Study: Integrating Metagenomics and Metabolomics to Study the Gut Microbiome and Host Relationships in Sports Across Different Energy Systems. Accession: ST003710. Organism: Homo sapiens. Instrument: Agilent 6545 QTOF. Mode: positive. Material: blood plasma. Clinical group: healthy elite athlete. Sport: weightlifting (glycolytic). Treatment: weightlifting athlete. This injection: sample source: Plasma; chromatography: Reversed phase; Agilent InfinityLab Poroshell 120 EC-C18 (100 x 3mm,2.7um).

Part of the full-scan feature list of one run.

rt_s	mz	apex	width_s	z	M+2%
766	95.085	1.2e3	41	-	-
767	481.374	4.5e3	5	-	-
767	352.340	1.2e3	42	-	-
767	437.194	1.1e3	12	-	-
768	363.311	4.9e3	8	1	-
768	480.336	4.4e3	10	2	-
768	487.232	4.3e3	7	1	-
768	503.205	3.4e3	8	1	-
768	133.086	3.3e3	11	-	-
768	191.143	2.9e3	5	-	-
768	380.338	2.8e3	6	-	-
768	471.822	2.7e3	9	-	-
768	942.637	2.2e3	6	1	-
768	135.080	1.8e3	4	-	-
768	459.327	1.4e3	8	-	-
768	860.500	1.3e3	51	-	-
769	437.347	6.5e3	6	1	-
769	311.295	6.4e3	6	1	-
769	385.293	4.9e3	7	1	-
769	395.278	3.9e3	6	-	-
769	465.249	3.4e3	7	-	-
769	449.809	2.9e3	9	2	-
769	161.097	2.9e3	6	-	-
769	401.267	2.0e3	5	-	-
769	133.101	1.7e3	9	-	-
769	84.946	1.4e3	38	-	-
769	79.938	1.2e3	23	-	-
770	341.306	7.4e3	5	1	-
770	496.376	6.5e3	6	1	-
770	898.609	5.1e3	7	1	-
770	305.269	3.9e3	7	-	-
770	458.321	3.3e3	6	2	-
770	355.285	2.4e3	4	-	-
770	366.323	2.1e3	7	-	-
770	534.392	2.0e3	5	-	-
770	432.369	1.9e3	5	-	-
770	772.470	1.4e3	9	-	-
770	283.224	1.3e3	8	-	-
770	327.251	1.2e3	8	-	-
771	195.122	2.5e3	11	-	-
771	57.070	1.8e3	20	-	-
771	227.202	1.4e3	9	-	-
771	415.304	1.3e3	4	-	-
771	165.092	1.3e3	8	-	-
772	101.949	1.2e3	33	-	-
773	494.362	4.2e3	8	1	-
773	427.390	3.0e3	4	-	-
773	427.798	1.4e3	8	-	-
773	728.442	1.2e3	12	-	-
773	886.512	1.2e3	12	-	-
773	230.248	1.2e3	27	-	-
774	732.608	1.5e3	17	-	-
775	98.984	6.0e3	7	-	-
775	626.297	5.9e3	6	1	45
775	606.286	3.9e3	5	1	-
775	551.395	1.4e3	11	-	-
775	608.323	1.3e3	4	-	-
775	479.334	1.3e3	47	-	-
775	807.631	1.2e3	16	-	-
776	506.361	6.8e3	5	-	-
776	623.291	4.6e3	5	1	-
776	820.526	4.5e3	20	-	-
776	487.280	3.5e3	4	-	-
776	869.374	3.3e3	4	-	-
776	662.252	3.0e3	5	1	-
776	566.339	2.4e3	4	-	-
776	762.557	2.0e3	13	-	-
776	592.347	1.9e3	5	-	-
776	797.532	1.9e3	10	-	-
776	619.295	1.7e3	6	-	-
776	368.426	1.6e3	4	-	-
776	691.277	1.5e3	5	-	-
776	616.267	1.4e3	4	-	-
776	872.546	1.3e3	7	-	-
776	799.537	1.2e3	10	-	-
777	240.100	3.3e3	5	-	-
777	259.170	2.6e3	4	-	-
777	463.342	2.0e3	15	-	-
777	822.536	1.9e3	20	1	-
777	613.261	1.8e3	6	-	-
777	781.618	1.3e3	18	-	-
777	873.547	1.3e3	9	-	-
777	820.582	1.3e3	35	-	-
777	889.529	1.2e3	30	-	-
778	547.231	1.9e3	9	-	-
778	141.114	1.8e3	59	-	-
778	167.994	1.8e3	6	-	-
778	263.238	1.7e3	9	-	-
778	504.322	1.6e3	7	-	-
778	890.530	1.2e3	16	-	-
779	429.319	7.9e3	7	1	-
779	424.364	5.5e3	6	-	-
779	531.258	4.4e3	6	-	-
779	407.337	2.5e3	8	-	-
779	395.242	2.1e3	6	-	-
779	334.311	1.3e3	7	-	-
780	151.097	1.3e3	18	-	-
780	705.479	1.2e3	13	-	-
781	788.664	1.3e3	24	-	-
781	140.068	1.3e3	8	-	-
